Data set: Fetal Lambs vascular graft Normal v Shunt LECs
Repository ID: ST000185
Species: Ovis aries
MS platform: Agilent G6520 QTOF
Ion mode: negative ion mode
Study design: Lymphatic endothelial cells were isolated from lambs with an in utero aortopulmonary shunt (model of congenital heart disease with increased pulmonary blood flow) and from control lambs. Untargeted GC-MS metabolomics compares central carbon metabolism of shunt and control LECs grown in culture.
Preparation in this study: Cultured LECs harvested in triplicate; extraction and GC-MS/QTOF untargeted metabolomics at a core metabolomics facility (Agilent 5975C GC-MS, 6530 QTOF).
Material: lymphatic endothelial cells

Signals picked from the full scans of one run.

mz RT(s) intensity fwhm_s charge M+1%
997.305 549 2.8e3 8 - -
1083.276 549 2.4e3 76 - -
1114.226 550 2.8e3 20 - -
675.518 550 2.6e3 16 - -
324.847 550 2.0e3 42 - -
1084.247 551 3.8e3 9 - -
1052.321 551 1.6e3 43 - -
651.523 552 2.9e3 142 - -
568.578 552 1.8e3 216 - -
1173.176 553 2.2e3 14 - -
820.461 553 1.9e3 10 - -
1025.297 554 1.6e3 9 - -
755.985 555 2.3e3 198 - -
1105.553 556 1.4e3 24 - -
1053.299 556 1.4e3 9 - -
276.947 557 1.5e3 78 - -
291.198 557 1.4e3 7 - -
254.900 558 2.7e3 112 - -
282.253 558 1.8e3 66 - -
1125.529 559 1.4e3 16 - -
848.390 560 2.1e3 59 - -
380.815 560 1.9e3 85 - -
938.324 561 2.6e3 60 - -
250.835 561 1.9e3 99 - -
320.859 561 1.7e3 89 - -
248.838 561 1.4e3 74 - -
1176.151 562 2.9e3 69 - -
742.455 562 2.2e3 217 - -
976.287 562 2.1e3 217 - -
788.445 562 2.0e3 30 - -
390.708 562 1.9e3 12 - -
967.303 563 3.4e3 53 - -
1143.183 563 3.3e3 169 - -
675.511 563 3.1e3 129 - -
1119.187 563 3.1e3 96 - -
252.902 563 2.3e3 37 - -
856.981 563 1.8e3 205 - -
1033.246 563 1.6e3 167 - -
785.473 563 1.6e3 211 - -
679.504 564 4.8e3 217 - -
1002.271 564 3.3e3 217 - -
1067.557 564 2.0e3 51 - -
705.491 564 1.8e3 24 - -
192.887 564 1.4e3 41 - -
850.385 565 5.6e3 62 - -
706.488 565 2.5e3 99 - -
256.899 565 1.9e3 12 - -
964.319 565 1.6e3 23 - -
966.818 565 1.6e3 51 - -
908.347 566 4.5e3 71 1 81
1114.194 566 3.7e3 58 - -
274.792 566 3.1e3 217 - -
733.471 566 2.3e3 58 - -
361.867 566 1.5e3 17 - -
1175.154 567 3.3e3 147 - -
827.397 567 3.1e3 217 - -
858.372 567 2.7e3 217 - -
1068.223 567 2.0e3 70 - -
1068.889 567 1.8e3 56 - -
1089.536 567 1.4e3 63 - -
966.304 568 4.7e3 79 - -
186.915 568 4.0e3 216 - -
916.331 568 3.3e3 216 - -
1062.226 568 1.8e3 70 - -
791.459 569 4.5e3 218 - -
959.975 569 2.5e3 65 - -
879.365 569 2.4e3 55 - -
1064.221 569 1.4e3 39 - -
1058.233 570 5.4e3 71 - -
971.295 570 5.3e3 217 - -
682.499 570 4.8e3 218 - -
1116.194 570 4.8e3 217 1 95
880.363 570 4.3e3 62 - -
851.387 570 4.1e3 217 - -
1174.157 570 3.0e3 217 - -
1177.152 570 2.5e3 213 - -
1048.236 570 1.5e3 26 - -
784.510 570 1.4e3 41 - -
884.357 571 5.1e3 217 - -
974.289 571 4.9e3 216 1 29
1001.273 571 4.9e3 217 - -
619.548 571 4.5e3 217 - -
1115.204 571 4.5e3 216 - -
1142.177 571 3.7e3 56 - -
1024.261 571 3.5e3 67 - -
1172.156 571 2.2e3 52 - -
1125.519 571 1.9e3 34 - -
390.712 571 1.8e3 198 - -
1033.246 571 1.7e3 47 - -
1145.499 571 1.6e3 63 - -
1144.839 571 1.6e3 65 - -
1004.269 571 1.5e3 184 1 60
906.353 571 1.4e3 23 - -
913.336 572 5.1e3 217 - -
941.319 572 4.6e3 217 1 94
822.405 572 4.5e3 69 - -
1092.203 572 2.3e3 217 - -
684.495 572 1.8e3 163 - -
1105.534 572 1.8e3 59 - -
1141.186 572 1.8e3 24 - -
1127.518 572 1.5e3 45 - -
1152.159 572 1.5e3 50 - -
887.351 572 1.5e3 93 - -
1124.851 572 1.5e3 38 - -
1140.179 572 1.4e3 46 - -
787.471 573 3.3e3 212 - -
1126.185 573 2.2e3 77 - -
1126.850 573 2.0e3 62 - -
1066.225 573 1.9e3 61 - -
1011.017 573 1.9e3 23 - -
1083.222 573 1.7e3 50 - -
945.312 573 1.6e3 183 - -
764.445 574 5.4e3 217 - -
1087.213 574 5.4e3 217 - -
1059.233 574 4.4e3 217 - -
826.397 574 4.4e3 217 - -
967.818 574 2.0e3 184 1 96
252.902 575 2.1e3 42 - -
1025.262 575 2.1e3 61 - -
1085.547 575 1.8e3 80 - -
1088.871 575 1.6e3 72 - -
672.515 575 1.6e3 132 - -
645.532 575 1.6e3 156 - -
1032.247 576 5.7e3 217 - -
1057.239 576 4.8e3 218 - -
732.472 576 3.8e3 63 - -
763.447 576 3.8e3 217 - -
1143.172 576 3.5e3 56 - -
1173.153 576 2.7e3 59 - -
1003.271 576 2.4e3 217 - -
1087.540 576 2.1e3 64 - -
1178.148 576 1.8e3 79 1 78
881.364 577 5.6e3 103 - -
1027.255 577 4.7e3 60 - -
998.276 577 4.7e3 61 - -
885.355 577 3.7e3 146 - -
1060.229 577 3.5e3 217 1 72
802.410 577 2.6e3 217 - -
996.281 577 2.4e3 55 - -
1113.197 577 2.4e3 49 - -
708.484 577 2.2e3 217 - -
591.568 577 1.8e3 98 - -
1084.886 577 1.4e3 61 - -
1171.157 577 1.4e3 47 - -
1145.171 578 5.7e3 217 - -
1147.166 578 4.7e3 217 - -
1031.249 578 3.5e3 217 - -
739.459 578 3.0e3 217 - -
964.308 578 1.8e3 4 - -
1186.141 578 1.4e3 50 - -
737.463 579 5.4e3 217 - -
825.400 579 5.3e3 217 - -
973.291 579 3.5e3 217 - -
768.439 579 3.5e3 217 - -
1055.241 579 2.9e3 66 - -
617.551 579 2.7e3 217 - -
707.484 579 2.6e3 42 - -
944.312 579 2.4e3 217 - -
1107.528 579 2.2e3 55 - -
1025.257 579 2.0e3 17 - -
857.374 579 2.0e3 154 - -
626.537 579 1.6e3 216 - -
1000.274 580 5.3e3 217 - -
740.457 580 4.7e3 218 - -
789.470 580 3.9e3 218 - -
939.325 580 3.7e3 217 - -
646.531 580 3.1e3 70 - -
621.545 580 2.9e3 217 - -
1034.242 580 2.8e3 218 - -
1106.863 580 2.0e3 58 - -
1112.196 580 1.7e3 44 - -
1108.859 580 1.7e3 70 - -
647.530 581 5.3e3 217 - -
1085.217 581 4.4e3 64 - -
821.406 581 3.0e3 63 - -
915.333 581 2.7e3 217 - -
256.897 581 2.3e3 57 - -
1086.878 581 2.1e3 51 - -
762.448 581 2.0e3 103 - -
966.826 581 1.7e3 17 - -
1148.165 582 5.2e3 217 1 59
1120.187 582 2.2e3 217 1 74
964.321 582 1.7e3 10 - -
1146.833 582 1.6e3 57 - -
1108.195 582 1.5e3 53 - -
592.566 582 1.5e3 89 - -
999.278 583 5.5e3 217 - -
735.467 583 5.2e3 217 - -
767.441 583 4.9e3 217 - -
1090.206 583 4.9e3 217 - -
797.421 583 4.2e3 218 - -
1056.238 583 4.1e3 69 - -
997.279 583 3.9e3 61 - -
943.315 583 3.3e3 217 - -
614.556 583 2.9e3 216 - -
828.395 583 1.8e3 216 - -
709.482 583 1.7e3 211 - -
1069.554 583 1.6e3 73 - -
1124.196 583 1.4e3 38 - -
965.821 583 1.4e3 57 - -
1084.218 584 4.9e3 58 - -
675.511 584 2.7e3 34 - -
652.522 584 2.0e3 67 - -
799.416 585 1.8e3 70 - -
311.168 585 1.4e3 32 - -
940.320 586 4.3e3 216 - -
886.353 586 2.3e3 217 - -
1054.241 586 2.1e3 51 - -
190.912 586 1.5e3 7 - -
945.308 587 1.5e3 13 - -
1106.198 588 2.0e3 59 - -
769.437 589 2.2e3 107 - -
1146.831 589 1.5e3 12 - -
1065.563 589 1.5e3 28 - -
681.500 590 2.1e3 217 - -
1066.896 590 1.9e3 64 - -
1011.022 590 1.9e3 16 - -
969.818 590 1.4e3 63 - -
508.622 591 3.9e3 217 - -
332.751 592 2.1e3 122 - -
857.976 594 2.8e3 203 - -
705.486 594 2.0e3 29 - -
588.572 594 1.4e3 23 - -
964.315 595 1.6e3 27 - -
213.890 596 1.5e3 33 - -
194.876 598 1.4e3 10 - -
624.540 599 4.8e3 217 - -
650.524 599 4.7e3 217 - -
212.021 599 2.5e3 28 - -
308.099 600 3.1e3 35 - -
1011.014 601 1.5e3 5 - -
155.065 603 1.6e3 28 - -
945.315 603 1.5e3 28 - -
135.030 603 1.4e3 52 - -
201.802 604 2.2e3 70 - -
788.438 604 1.8e3 26 - -
214.047 606 1.9e3 21 - -
214.836 606 1.9e3 217 - -
131.045 607 1.4e3 25 - -
164.836 609 2.7e3 97 - -
190.910 610 2.6e3 109 - -
188.912 612 3.6e3 171 - -
144.066 612 1.7e3 100 - -
146.081 613 3.6e3 8 - -
380.814 613 3.3e3 5 - -
278.058 613 2.3e3 5 - -
115.021 613 2.2e3 8 - -
382.806 613 1.8e3 7 - -
334.020 613 1.6e3 4 - -
361.866 614 5.4e3 5 - -
322.856 614 5.1e3 6 - -
419.825 614 3.5e3 5 - -
320.859 614 3.4e3 5 - -
477.784 614 3.2e3 6 - -
303.908 614 2.8e3 5 - -
535.742 614 2.8e3 4 - -
363.863 614 2.7e3 5 - -
324.849 614 2.6e3 4 - -
417.828 614 2.6e3 5 - -
537.739 614 2.6e3 4 - -
204.942 614 2.5e3 6 - -
301.911 614 2.5e3 6 - -
421.822 614 2.4e3 5 - -
479.780 614 2.2e3 5 - -
262.899 614 2.2e3 5 - -
378.817 614 2.0e3 5 - -
250.834 614 2.0e3 6 - -
593.705 614 1.9e3 4 - -
496.728 614 1.9e3 4 - -
434.867 614 1.6e3 5 - -
344.836 614 1.5e3 4 - -
359.869 615 4.2e3 5 - -
221.014 615 3.5e3 9 - -
243.952 615 3.4e3 4 - -
245.949 615 2.4e3 6 - -
374.913 615 2.0e3 5 - -
189.040 615 2.0e3 9 - -
278.829 615 2.0e3 4 - -
376.911 615 1.9e3 6 - -
264.898 615 1.8e3 4 - -
258.998 615 1.6e3 6 - -
318.953 615 1.5e3 6 - -
394.977 616 3.1e3 6 - -
298.009 616 3.1e3 5 - -
265.934 616 2.9e3 5 - -
267.933 616 2.1e3 6 - -
213.889 616 2.1e3 29 - -
168.963 616 2.0e3 7 - -
454.929 616 1.9e3 6 - -
330.885 616 1.7e3 4 - -
207.976 617 5.4e3 8 - -
330.117 617 5.2e3 4 - -
337.015 617 3.1e3 7 - -
369.125 617 2.3e3 5 - -
275.963 617 2.2e3 6 - -
209.974 617 2.1e3 5 - -
237.092 617 2.0e3 15 - -
357.967 617 2.0e3 6 - -
193.005 617 1.9e3 11 - -
287.141 617 1.9e3 8 - -
334.950 618 3.0e3 7 - -
286.089 618 2.7e3 6 - -
104.954 618 2.4e3 6 - -
403.974 618 2.4e3 6 - -
335.983 618 2.2e3 7 - -
260.995 618 2.1e3 6 - -
252.950 618 1.9e3 4 - -
275.011 618 1.6e3 16 - -
392.988 618 1.5e3 5 - -
127.870 619 4.7e3 36 - -
866.006 619 4.1e3 156 - -
218.004 619 4.0e3 12 - -
403.015 619 3.4e3 6 - -
266.962 619 2.7e3 16 - -
498.955 619 2.5e3 15 - -
404.055 619 2.3e3 6 - -
347.044 619 2.2e3 6 - -
472.039 619 2.1e3 5 - -
184.959 619 2.0e3 8 - -
253.029 619 1.9e3 12 - -
264.010 619 1.7e3 5 - -
275.014 619 1.7e3 9 - -
398.984 619 1.6e3 5 - -
432.981 619 1.6e3 10 - -
267.995 619 1.5e3 6 - -
428.014 620 5.0e3 10 - -
300.007 620 4.9e3 12 - -
278.026 620 4.6e3 10 - -
348.965 620 4.3e3 22 - -
510.019 620 4.0e3 15 - -
300.105 620 3.6e3 8 - -
417.988 620 3.5e3 7 - -
346.016 620 3.2e3 21 - -
499.990 620 3.0e3 8 - -
429.044 620 2.9e3 7 - -
511.045 620 2.6e3 7 - -
289.978 620 1.9e3 12 - -
496.004 620 1.8e3 20 - -
382.107 620 1.7e3 4 - -
215.886 620 1.7e3 30 - -
514.978 620 1.5e3 11 - -
652.939 620 1.4e3 11 - -
432.001 621 4.5e3 9 - -
417.035 621 4.1e3 19 - -
361.058 621 3.9e3 7 - -
430.969 621 3.6e3 24 - -
382.010 621 3.2e3 10 - -
592.018 621 3.2e3 11 - -
464.013 621 2.9e3 11 - -
349.998 621 2.7e3 10 - -
335.032 621 2.7e3 20 - -
581.032 621 1.7e3 8 - -
419.985 621 1.6e3 8 - -
443.059 622 4.7e3 9 - -
280.978 622 4.7e3 27 - -
525.060 622 4.0e3 9 - -
512.971 622 3.8e3 26 - -
514.005 622 3.1e3 8 - -
594.973 622 3.0e3 31 - -
273.629 622 2.7e3 35 - -
499.034 622 2.6e3 13 - -
596.003 622 2.6e3 10 - -
756.007 622 2.2e3 7 - -
583.993 622 1.8e3 11 - -
665.992 622 1.8e3 10 - -
567.011 622 1.8e3 21 - -
547.995 622 1.7e3 8 - -
282.975 622 1.6e3 14 - -
933.971 622 1.6e3 18 - -
304.938 622 1.5e3 6 - -
233.019 622 1.5e3 7 - -
547.038 622 1.5e3 8 - -
628.006 622 1.4e3 9 - -
897.968 622 1.4e3 8 - -
478.028 623 4.9e3 13 - -
629.994 623 2.5e3 13 - -
711.991 623 2.4e3 13 - -
446.982 623 2.1e3 19 - -
546.015 623 2.1e3 13 - -
171.138 623 1.6e3 18 - -
663.996 623 1.5e3 7 - -
396.025 624 5.5e3 11 - -
688.033 624 4.5e3 13 - -
784.040 624 3.2e3 11 - -
725.993 624 3.1e3 42 - -
560.033 624 2.7e3 10 - -
198.975 624 2.3e3 22 - -
364.979 624 2.3e3 20 - -
875.980 624 1.9e3 8 - -
780.000 624 1.8e3 22 - -
815.979 624 1.6e3 5 - -
932.947 624 1.5e3 6 - -
921.950 624 1.5e3 10 - -
642.026 624 1.4e3 9 - -
526.987 625 4.7e3 25 - -
644.007 625 3.3e3 11 - -
996.009 625 2.6e3 524 - -
889.995 625 2.4e3 15 - -
386.941 625 2.1e3 22 - -
621.039 625 2.1e3 6 - -
